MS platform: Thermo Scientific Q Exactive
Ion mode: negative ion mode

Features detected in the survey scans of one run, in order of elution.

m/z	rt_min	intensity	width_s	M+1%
155.035	3.24	3.0e4	28	-
82.030	3.25	1.4e5	72	-
141.070	3.25	1.2e5	8	-
246.005	3.25	9.3e4	9	-
158.009	3.25	8.6e4	13	-
143.035	3.25	7.5e4	25	-
94.030	3.25	6.4e4	126	-
375.202	3.25	3.1e4	39	-
91.030	3.25	3.1e4	110	-
220.028	3.25	2.9e4	10	-
99.045	3.26	1.3e5	43	-
96.046	3.26	3.7e4	15	-
166.995	3.26	3.2e4	7	-
131.071	3.27	1.7e5	78	-
109.041	3.27	1.3e5	179	-
83.001	3.28	7.2e4	20	-
86.025	3.28	4.7e4	18	-
213.186	3.28	4.4e4	99	-
102.028	3.28	4.2e4	20	-
144.958	3.28	4.0e4	11	-
361.187	3.28	3.6e4	42	-
184.025	3.28	3.4e4	14	-
147.019	3.28	3.4e4	17	-
92.928	3.28	3.3e4	27	-
188.046	3.28	3.1e4	24	-
129.075	3.28	2.9e4	30	-
131.035	3.29	3.3e5	66	-
106.041	3.29	1.5e5	14	-
140.963	3.29	1.4e5	5	-
140.035	3.29	6.0e4	19	-
112.052	3.29	3.2e4	52	-
255.197	3.29	3.2e4	65	-
460.330	3.29	2.9e4	44	-
154.940	3.29	2.9e4	44	-
114.936	3.30	1.4e5	8	-
166.996	3.30	4.3e4	7	-
137.072	3.30	3.5e4	116	-
126.056	3.31	2.0e5	176	-
175.061	3.31	1.6e5	26	-
183.103	3.31	8.9e4	183	-
227.202	3.31	7.9e4	82	-
241.217	3.31	5.3e4	59	-
180.033	3.31	4.9e4	39	-
96.009	3.31	3.0e4	115	-
284.268	3.32	1.5e5	85	-
156.001	3.32	1.4e5	62	-
430.390	3.32	6.8e4	48	-
269.212	3.32	5.7e4	171	-
229.144	3.32	3.4e4	9	-
325.184	3.33	3.3e5	63	-
151.061	3.33	5.7e4	129	-
236.096	3.33	3.6e4	33	-
118.023	3.33	3.4e4	36	-
313.165	3.33	2.9e4	35	-
130.039	3.34	2.5e5	4	-
181.135	3.34	6.8e4	107	-
301.217	3.34	6.8e4	44	-
145.070	3.34	4.3e4	12	-
121.072	3.34	4.1e4	46	-
519.347	3.34	3.2e4	44	-
155.064	3.34	3.0e4	36	-
162.049	3.34	2.9e4	21	-
141.071	3.35	1.5e5	5	-
124.052	3.35	1.1e5	6	-
206.942	3.35	6.6e4	108	-
298.156	3.35	4.9e4	26	-
213.094	3.35	4.8e4	28	-
166.984	3.35	3.3e4	33	-
100.040	3.35	3.0e4	35	-
156.998	3.36	8.9e4	61	-
119.947	3.36	5.6e4	33	-
177.092	3.36	3.7e4	96	-
139.040	3.37	2.9e4	8	-
151.040	3.38	1.7e5	194	-
158.127	3.38	3.4e4	69	-
242.078	3.38	2.9e4	20	-
260.122	3.38	2.8e4	19	-
87.045	3.39	1.7e5	71	-
226.075	3.39	8.3e4	23	-
151.076	3.39	2.9e4	25	-
205.160	3.40	6.1e4	55	-
83.050	3.40	4.3e4	8	-
101.061	3.41	1.7e5	83	-
269.249	3.41	3.1e4	67	-
140.964	3.42	1.6e5	6	-
123.963	3.42	8.1e4	8	-
233.155	3.42	7.0e4	169	-
83.001	3.42	6.1e4	20	-
339.200	3.42	5.6e4	45	-
120.987	3.42	4.1e4	47	-
297.153	3.43	1.9e5	61	-
281.248	3.43	8.5e4	86	-
297.243	3.43	7.3e4	91	-
299.202	3.43	7.0e4	55	-
142.998	3.43	4.8e4	18	-
200.174	3.43	3.0e4	64	-
141.070	3.44	1.6e5	3	-
114.936	3.44	1.4e5	4	-
136.991	3.44	5.6e4	65	-
157.123	3.45	3.2e5	83	-
